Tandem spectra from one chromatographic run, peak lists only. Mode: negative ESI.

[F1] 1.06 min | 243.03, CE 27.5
152.96 ; intensité 100.00 | 182.93 ; intensité 17.92

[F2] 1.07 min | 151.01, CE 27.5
50.13 ; intensité 17.20 | 100.05 ; intensité 19.98
107.93 ; intensité 1.05 | 136.04 ; intensité 0.88
151.00 ; intensité 100.00

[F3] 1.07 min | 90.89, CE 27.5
59.00 ; intensité 7.03 | 70.90 ; intensité 8.64
88.97 ; intensité 3.42 | 91.02 ; intensité 100.00

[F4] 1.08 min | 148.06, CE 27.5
91.96 ; intensité 0.97 | 100.04 ; intensité 25.68
119.93 ; intensité 1.41 | 121.07 ; intensité 0.87
128.90 ; intensité 9.50 | 129.88 ; intensité 0.86
148.01 ; intensité 100.00

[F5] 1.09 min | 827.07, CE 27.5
323.08 ; intensité 100.00 | 340.90 ; intensité 5.12
443.11 ; intensité 3.41 | 502.26 ; intensité 5.72
502.96 ; intensité 32.06 | 545.34 ; intensité 19.68
587.00 ; intensité 38.82 | 605.01 ; intensité 14.40
665.00 ; intensité 75.98 | 707.20 ; intensité 23.82
748.57 ; intensité 3.98 | 749.18 ; intensité 27.22
767.07 ; intensité 13.17 | 809.06 ; intensité 4.25

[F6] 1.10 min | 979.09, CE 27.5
323.16 ; intensité 7.60 | 502.77 ; intensité 5.71
587.15 ; intensité 4.97 | 604.97 ; intensité 3.99
664.91 ; intensité 22.89 | 666.15 ; intensité 3.29
707.18 ; intensité 5.81 | 749.14 ; intensité 5.92
767.04 ; intensité 7.73 | 827.12 ; intensité 100.00
828.23 ; intensité 6.97 | 829.16 ; intensité 12.81

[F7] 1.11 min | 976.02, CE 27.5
587.09 ; intensité 4.48 | 665.14 ; intensité 33.23
707.34 ; intensité 5.90 | 766.83 ; intensité 8.26
827.06 ; intensité 100.00

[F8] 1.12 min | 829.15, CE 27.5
323.16 ; intensité 11.80 | 324.20 ; intensité 4.68
341.01 ; intensité 23.65 | 342.12 ; intensité 7.18
424.96 ; intensité 7.70 | 503.06 ; intensité 55.52
504.02 ; intensité 29.10 | 545.23 ; intensité 13.99
546.31 ; intensité 12.30 | 587.02 ; intensité 19.13
588.17 ; intensité 12.10 | 605.01 ; intensité 28.39
606.08 ; intensité 15.44 | 665.08 ; intensité 100.00
666.03 ; intensité 70.80 | 707.27 ; intensité 8.25
708.29 ; intensité 11.08 | 749.19 ; intensité 13.83
750.25 ; intensité 12.73 | 767.06 ; intensité 10.96
768.03 ; intensité 9.61

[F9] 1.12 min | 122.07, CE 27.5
77.03 ; intensité 0.64 | 78.00 ; intensité 7.50
122.02 ; intensité 100.00

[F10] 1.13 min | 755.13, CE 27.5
273.03 ; intensité 6.30 | 408.03 ; intensité 100.00
409.13 ; intensité 7.51 | 426.06 ; intensité 5.93
488.00 ; intensité 3.27

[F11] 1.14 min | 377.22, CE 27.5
133.96 ; intensité 6.48 | 210.99 ; intensité 3.87
346.05 ; intensité 100.00 | 347.04 ; intensité 12.31

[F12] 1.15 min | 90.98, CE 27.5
58.98 ; intensité 7.48 | 70.98 ; intensité 9.25
88.89 ; intensité 4.68 | 90.94 ; intensité 100.00

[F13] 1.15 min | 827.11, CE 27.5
323.12 ; intensité 4.00 | 341.04 ; intensité 9.77
383.29 ; intensité 7.59 | 443.02 ; intensité 8.53
485.10 ; intensité 5.32 | 503.03 ; intensité 57.42
545.27 ; intensité 4.30 | 587.05 ; intensité 13.01
604.81 ; intensité 5.55 | 665.15 ; intensité 100.00
707.34 ; intensité 12.22 | 749.00 ; intensité 33.91
766.94 ; intensité 20.92

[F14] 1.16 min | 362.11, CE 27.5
210.91 ; intensité 100.00 | 212.09 ; intensité 5.69

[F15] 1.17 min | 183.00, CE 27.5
164.90 ; intensité 100.00

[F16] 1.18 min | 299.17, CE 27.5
166.95 ; intensité 100.00 | 167.92 ; intensité 4.41

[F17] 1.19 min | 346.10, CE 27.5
210.97 ; intensité 100.00

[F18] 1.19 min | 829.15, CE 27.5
323.09 ; intensité 6.46 | 340.96 ; intensité 17.37
342.06 ; intensité 8.23 | 383.18 ; intensité 3.33
424.89 ; intensité 4.21 | 442.97 ; intensité 3.42
502.99 ; intensité 56.25 | 504.06 ; intensité 33.25
545.27 ; intensité 13.53 | 546.21 ; intensité 7.67
586.97 ; intensité 11.02 | 588.03 ; intensité 12.94
604.38 ; intensité 3.09 | 605.01 ; intensité 20.21
606.10 ; intensité 15.47 | 665.13 ; intensité 100.00
666.14 ; intensité 83.15 | 707.36 ; intensité 10.63
708.25 ; intensité 9.74 | 749.12 ; intensité 12.21
750.12 ; intensité 16.92 | 767.06 ; intensité 18.19
768.10 ; intensité 7.49

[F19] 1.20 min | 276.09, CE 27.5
101.00 ; intensité 35.99 | 113.96 ; intensité 27.95
142.88 ; intensité 3.76 | 156.03 ; intensité 7.48
160.94 ; intensité 71.63 | 185.96 ; intensité 100.00
216.00 ; intensité 12.76 | 257.03 ; intensité 3.30
257.95 ; intensité 7.17

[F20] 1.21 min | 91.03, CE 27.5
59.01 ; intensité 6.23 | 70.99 ; intensité 10.32
88.99 ; intensité 6.28 | 90.92 ; intensité 100.00

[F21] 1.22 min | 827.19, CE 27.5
341.00 ; intensité 11.30 | 383.19 ; intensité 5.26
442.98 ; intensité 7.68 | 485.26 ; intensité 5.24
503.03 ; intensité 57.08 | 545.35 ; intensité 5.81
586.99 ; intensité 14.26 | 605.09 ; intensité 5.55
665.08 ; intensité 100.00 | 707.26 ; intensité 11.72
749.00 ; intensité 33.91 | 767.08 ; intensité 20.35

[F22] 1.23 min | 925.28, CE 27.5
340.90 ; intensité 46.75 | 342.00 ; intensité 5.05
346.08 ; intensité 3.96 | 383.20 ; intensité 18.03
442.91 ; intensité 24.01 | 485.11 ; intensité 15.78
502.98 ; intensité 100.00 | 504.11 ; intensité 11.54
545.23 ; intensité 35.03 | 586.83 ; intensité 30.47
604.78 ; intensité 4.89 | 665.13 ; intensité 71.58
666.06 ; intensité 14.27 | 707.35 ; intensité 56.10
708.24 ; intensité 7.45 | 749.18 ; intensité 46.97
750.28 ; intensité 6.76 | 763.40 ; intensité 3.18
766.97 ; intensité 5.64 | 827.10 ; intensité 19.89
828.25 ; intensité 6.33 | 865.01 ; intensité 4.06
907.23 ; intensité 20.06 | 908.30 ; intensité 8.59

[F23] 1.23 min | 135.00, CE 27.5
91.02 ; intensité 0.70 | 91.99 ; intensité 3.50
134.93 ; intensité 100.00

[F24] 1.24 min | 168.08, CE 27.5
123.98 ; intensité 100.00 | 148.04 ; intensité 69.92

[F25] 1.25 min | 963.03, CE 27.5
665.02 ; intensité 14.90 | 767.02 ; intensité 9.12
827.21 ; intensité 100.00

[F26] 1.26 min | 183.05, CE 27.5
138.99 ; intensité 10.57 | 164.91 ; intensité 100.00

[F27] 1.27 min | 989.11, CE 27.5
323.11 ; intensité 7.64 | 383.14 ; intensité 7.63
485.19 ; intensité 48.56 | 586.98 ; intensité 4.35
605.14 ; intensité 14.04 | 665.04 ; intensité 48.41
707.29 ; intensité 11.77 | 749.12 ; intensité 23.83
766.91 ; intensité 9.23 | 827.12 ; intensité 100.00
869.28 ; intensité 9.48 | 910.74 ; intensité 3.04
911.36 ; intensité 22.00 | 929.12 ; intensité 7.51

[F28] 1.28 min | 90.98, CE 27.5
59.06 ; intensité 6.68 | 70.93 ; intensité 10.61
88.97 ; intensité 5.10 | 90.89 ; intensité 100.00

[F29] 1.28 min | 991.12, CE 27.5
383.13 ; intensité 7.14 | 384.28 ; intensité 4.51
485.22 ; intensité 62.55 | 486.14 ; intensité 63.13
605.00 ; intensité 13.22 | 606.09 ; intensité 15.62
665.00 ; intensité 34.01 | 666.04 ; intensité 52.98
707.25 ; intensité 4.06 | 708.25 ; intensité 8.47
749.26 ; intensité 12.47 | 750.11 ; intensité 26.49
767.05 ; intensité 3.50 | 767.97 ; intensité 7.98
827.30 ; intensité 56.15 | 828.10 ; intensité 100.00
870.36 ; intensité 14.54 | 911.40 ; intensité 10.86
912.15 ; intensité 40.87 | 929.40 ; intensité 3.60
930.19 ; intensité 12.72

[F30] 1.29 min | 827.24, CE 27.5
340.77 ; intensité 14.76 | 383.17 ; intensité 24.00
443.00 ; intensité 8.72 | 485.18 ; intensité 67.48
503.14 ; intensité 54.20 | 545.23 ; intensité 42.94
586.96 ; intensité 12.05 | 604.90 ; intensité 34.28
647.22 ; intensité 7.04 | 664.45 ; intensité 4.46
665.13 ; intensité 100.00 | 707.23 ; intensité 8.37
749.15 ; intensité 34.11 | 767.19 ; intensité 7.38
809.10 ; intensité 16.63

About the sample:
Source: Rattus norvegicus
Mass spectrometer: Thermo Q Exactive Orbitrap
Material: brain tissue
Method: negative mode, reversed phase C18-PFP
Sample: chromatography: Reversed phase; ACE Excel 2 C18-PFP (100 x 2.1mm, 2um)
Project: Cocaine administration and withdrawal
Accession: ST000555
